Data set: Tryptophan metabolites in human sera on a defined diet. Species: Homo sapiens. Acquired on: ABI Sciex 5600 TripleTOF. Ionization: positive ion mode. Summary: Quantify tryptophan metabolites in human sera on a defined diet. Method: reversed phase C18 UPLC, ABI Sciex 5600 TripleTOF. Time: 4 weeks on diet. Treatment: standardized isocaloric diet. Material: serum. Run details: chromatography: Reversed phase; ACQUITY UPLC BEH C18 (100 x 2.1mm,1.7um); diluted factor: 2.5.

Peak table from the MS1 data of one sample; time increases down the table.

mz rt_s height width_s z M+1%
296.289 936 1.6e2 11 - -
352.231 936 1.6e2 7 - -
412.826 936 1.5e2 14 - -
155.193 936 1.4e2 16 - -
223.264 936 1.4e2 11 - -
220.202 936 1.4e2 14 - -
123.127 936 1.4e2 18 - -
377.360 936 1.3e2 37 - -
417.425 936 1.3e2 28 - -
301.176 936 1.3e2 21 - -
205.215 936 1.3e2 7 - -
403.405 936 1.3e2 25 - -
455.367 936 1.3e2 21 - -
137.144 936 1.3e2 18 - -
85.107 936 1.3e2 21 - -
393.251 936 1.3e2 25 - -
99.124 936 1.3e2 18 - -
97.109 936 1.2e2 18 - -
111.090 936 1.1e2 21 - -
121.111 936 1.0e2 25 - -
346.298 936 9.9e1 9 - -
442.349 936 9.6e1 14 - -
195.141 936 9.2e1 14 - -
270.310 936 8.8e1 28 - -
279.122 936 6.4e1 34 - -
199.115 936 5.4e1 14 - -
171.154 938 4.9e2 16 1 12
380.253 938 4.7e2 16 1 23
241.241 938 2.6e2 16 - -
177.181 938 2.2e2 16 - -
338.378 938 1.9e2 16 - -
136.074 938 1.0e2 76 - -
111.126 938 9.5e1 48 - -
416.830 938 6.2e1 21 - -
451.214 941 3.6e2 11 - -
463.393 941 2.1e2 14 - -
282.398 941 1.1e2 14 - -
407.896 941 7.9e1 34 - -
427.291 941 7.6e1 18 - -
405.380 941 6.9e1 21 - -
